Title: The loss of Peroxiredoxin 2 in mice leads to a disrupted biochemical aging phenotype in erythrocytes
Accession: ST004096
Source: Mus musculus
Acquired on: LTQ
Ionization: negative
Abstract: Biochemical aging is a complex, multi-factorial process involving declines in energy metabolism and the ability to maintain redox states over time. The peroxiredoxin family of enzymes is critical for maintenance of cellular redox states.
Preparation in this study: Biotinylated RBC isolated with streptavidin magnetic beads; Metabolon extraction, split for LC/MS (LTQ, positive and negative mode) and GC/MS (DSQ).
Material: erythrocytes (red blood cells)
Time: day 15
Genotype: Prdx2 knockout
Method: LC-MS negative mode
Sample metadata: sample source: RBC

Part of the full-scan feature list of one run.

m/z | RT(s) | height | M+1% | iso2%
348.3 | 230 | 1.5e3 | - | -
454.7 | 231 | 1.9e3 | - | -
586.7 | 231 | 1.8e3 | - | -
524.5 | 231 | 1.7e3 | - | -
313.1 | 231 | 5.9e3 | 22 | -
418.3 | 231 | 4.0e3 | - | -
417.1 | 231 | 3.0e3 | - | -
258.8 | 231 | 2.3e3 | - | -
490.8 | 231 | 1.4e3 | - | -
610.8 | 231 | 1.4e3 | - | -
258.3 | 232 | 2.2e3 | - | -
534.7 | 232 | 1.4e3 | - | -
435.0 | 232 | 1.3e3 | - | -
299.2 | 232 | 3.4e3 | - | -
286.7 | 232 | 2.5e3 | - | -
350.3 | 232 | 2.1e3 | - | -
512.7 | 232 | 1.7e3 | - | -
431.5 | 233 | 2.2e3 | - | -
303.1 | 233 | 2.0e3 | - | -
374.0 | 233 | 1.4e3 | - | -
341.0 | 233 | 1.9e3 | - | -
408.0 | 233 | 1.4e3 | - | -
439.8 | 233 | 2.4e3 | - | -
479.1 | 233 | 1.7e3 | - | -
487.7 | 233 | 1.5e3 | - | -
424.4 | 233 | 1.4e3 | - | -
397.5 | 233 | 1.4e3 | - | -
366.5 | 234 | 1.7e3 | - | -
247.0 | 234 | 1.6e3 | - | -
384.9 | 234 | 1.4e3 | - | -
328.5 | 234 | 3.6e3 | - | -
338.6 | 234 | 2.6e3 | - | -
373.1 | 234 | 2.5e3 | - | -
329.6 | 234 | 2.5e3 | - | -
480.0 | 234 | 2.2e3 | - | -
386.4 | 234 | 1.8e3 | - | -
484.6 | 234 | 1.6e3 | - | -
358.7 | 234 | 1.4e3 | - | -
322.3 | 234 | 1.3e3 | - | -
440.6 | 235 | 3.9e3 | - | -
252.7 | 235 | 2.6e3 | - | -
429.3 | 235 | 1.7e3 | - | -
396.4 | 235 | 1.7e3 | - | -
459.4 | 235 | 1.5e3 | - | -
461.6 | 235 | 1.5e3 | - | -
413.1 | 235 | 1.5e3 | - | -
482.7 | 235 | 1.4e3 | - | -
420.6 | 235 | 1.3e3 | - | -
462.6 | 235 | 1.8e3 | - | -
540.4 | 235 | 1.7e3 | - | -
385.6 | 235 | 1.3e3 | - | -
414.6 | 236 | 1.9e3 | - | -
260.0 | 236 | 1.6e3 | - | -
603.5 | 236 | 1.5e3 | - | -
424.8 | 236 | 1.5e3 | - | -
333.5 | 236 | 3.1e3 | - | -
415.0 | 236 | 2.4e3 | - | -
493.7 | 236 | 1.7e3 | - | -
402.4 | 236 | 1.5e3 | - | -
624.3 | 236 | 1.4e3 | - | -
344.8 | 237 | 3.8e3 | 38 | -
491.1 | 237 | 2.2e3 | - | -
315.5 | 237 | 1.9e3 | - | -
480.6 | 237 | 1.8e3 | - | -
546.8 | 237 | 1.6e3 | - | -
396.0 | 237 | 1.6e3 | - | -
292.2 | 237 | 1.5e3 | - | -
324.5 | 237 | 1.5e3 | - | -
202.2 | 237 | 4.7e3 | - | -
222.2 | 237 | 2.0e3 | - | -
428.1 | 237 | 1.6e3 | - | -
329.2 | 237 | 3.1e3 | - | -
347.1 | 237 | 2.5e3 | - | -
573.1 | 237 | 1.7e3 | - | -
536.2 | 237 | 1.6e3 | - | -
482.4 | 237 | 1.4e3 | - | -
729.6 | 237 | 1.4e3 | - | -
458.4 | 237 | 1.3e3 | - | -
349.5 | 238 | 1.5e3 | - | -
443.6 | 238 | 1.5e3 | - | -
332.3 | 238 | 1.3e3 | - | -
298.3 | 238 | 6.4e3 | - | -
308.9 | 238 | 2.1e3 | - | -
268.3 | 238 | 2.0e3 | - | -
404.7 | 238 | 1.6e3 | - | -
523.0 | 238 | 1.5e3 | - | -
338.3 | 238 | 1.5e3 | - | -
371.3 | 238 | 1.5e3 | - | -
373.7 | 238 | 1.5e3 | - | -
321.5 | 238 | 1.3e3 | - | -
341.1 | 239 | 3.0e3 | 36 | -
223.1 | 239 | 2.0e3 | - | -
477.9 | 239 | 1.8e3 | - | -
434.1 | 239 | 1.8e3 | - | -
585.3 | 239 | 1.7e3 | - | -
524.0 | 239 | 1.6e3 | - | -
301.5 | 239 | 1.6e3 | - | -
445.5 | 239 | 1.6e3 | - | -
419.2 | 239 | 1.5e3 | - | -
492.4 | 239 | 1.4e3 | - | -
348.5 | 239 | 1.4e3 | - | -
542.6 | 239 | 1.3e3 | - | -
266.3 | 239 | 2.5e3 | - | -
275.0 | 239 | 2.4e3 | - | -
427.8 | 239 | 2.2e3 | - | -
502.0 | 239 | 2.1e3 | - | -
140.2 | 239 | 1.9e3 | - | -
468.4 | 239 | 1.8e3 | - | -
426.4 | 239 | 1.6e3 | - | -
500.5 | 239 | 1.4e3 | - | -
414.3 | 239 | 1.4e3 | - | -
384.2 | 239 | 1.4e3 | - | -
356.6 | 240 | 4.0e3 | - | -
372.7 | 240 | 3.9e3 | - | -
394.8 | 240 | 1.7e3 | - | -
392.4 | 240 | 1.7e3 | - | -
307.3 | 240 | 1.5e3 | - | -
667.4 | 240 | 1.8e3 | - | -
366.3 | 240 | 1.6e3 | - | -
356.2 | 240 | 1.6e3 | - | -
473.9 | 240 | 1.3e3 | - | -
259.1 | 241 | 4.3e3 | - | -
339.3 | 241 | 2.4e3 | - | -
436.8 | 241 | 1.8e3 | - | -
252.1 | 241 | 1.8e3 | - | -
503.1 | 241 | 2.6e3 | 24 | -
518.1 | 241 | 2.2e3 | - | -
639.9 | 241 | 1.6e3 | - | -
374.4 | 241 | 1.6e3 | - | -
376.6 | 241 | 1.4e3 | - | -
453.4 | 241 | 1.3e3 | - | -
100.2 | 242 | 2.8e3 | - | -
506.9 | 242 | 2.3e3 | - | -
355.1 | 242 | 2.1e3 | - | -
236.3 | 242 | 1.9e3 | - | -
540.5 | 242 | 1.5e3 | - | -
613.4 | 242 | 1.5e3 | - | -
399.5 | 242 | 1.4e3 | - | -
502.3 | 242 | 1.4e3 | - | -
313.2 | 242 | 1.2e4 | - | -
314.3 | 242 | 9.6e3 | - | -
316.6 | 242 | 8.9e3 | - | -
587.7 | 242 | 8.2e3 | - | -
217.0 | 242 | 4.2e3 | - | -
272.9 | 242 | 3.8e3 | - | -
296.5 | 242 | 3.5e3 | - | -
309.3 | 242 | 3.3e3 | - | -
901.7 | 242 | 2.7e3 | - | -
260.1 | 242 | 2.6e3 | - | -
524.3 | 242 | 2.5e3 | - | -
498.6 | 242 | 2.2e3 | - | -
696.7 | 242 | 2.1e3 | - | -
658.5 | 242 | 2.1e3 | - | -
352.8 | 242 | 2.0e3 | - | -
380.2 | 242 | 2.0e3 | - | -
642.3 | 242 | 1.9e3 | - | -
508.8 | 242 | 1.7e3 | - | -
345.1 | 242 | 1.6e3 | - | -
435.4 | 242 | 1.5e3 | - | -
486.3 | 242 | 1.4e3 | - | -
219.2 | 242 | 1.3e4 | - | -
220.2 | 242 | 1.1e4 | - | -
218.0 | 242 | 7.1e3 | - | -
588.1 | 242 | 6.1e3 | - | -
441.7 | 242 | 3.9e3 | - | -
413.6 | 242 | 2.9e3 | - | -
353.5 | 242 | 2.8e3 | - | -
476.5 | 242 | 2.7e3 | - | -
332.5 | 242 | 2.6e3 | - | -
248.1 | 242 | 2.4e3 | - | -
771.1 | 242 | 2.3e3 | - | -
456.6 | 242 | 2.2e3 | - | -
351.3 | 242 | 2.1e3 | - | -
412.2 | 242 | 2.0e3 | - | -
637.9 | 242 | 1.8e3 | - | -
362.6 | 242 | 1.7e3 | - | -
751.6 | 242 | 1.6e3 | - | -
290.4 | 242 | 1.6e3 | - | -
693.4 | 242 | 1.6e3 | - | -
458.8 | 242 | 1.5e3 | - | -
562.6 | 242 | 1.5e3 | - | -
649.2 | 242 | 1.4e3 | - | -
253.2 | 243 | 1.1e4 | - | -
315.9 | 243 | 8.8e3 | - | -
274.6 | 243 | 3.3e3 | - | -
667.2 | 243 | 3.2e3 | - | -
272.6 | 243 | 2.6e3 | - | -
368.5 | 243 | 2.5e3 | - | -
428.3 | 243 | 2.3e3 | - | -
747.4 | 243 | 2.2e3 | - | -
234.1 | 243 | 2.2e3 | - | -
363.2 | 243 | 2.1e3 | - | -
245.9 | 243 | 2.1e3 | - | -
443.2 | 243 | 2.0e3 | - | -
738.1 | 243 | 1.7e3 | - | -
266.3 | 243 | 1.6e3 | - | -
473.0 | 243 | 1.6e3 | - | -
335.7 | 243 | 1.6e3 | - | -
687.4 | 243 | 1.5e3 | - | -
761.5 | 243 | 1.3e3 | - | -
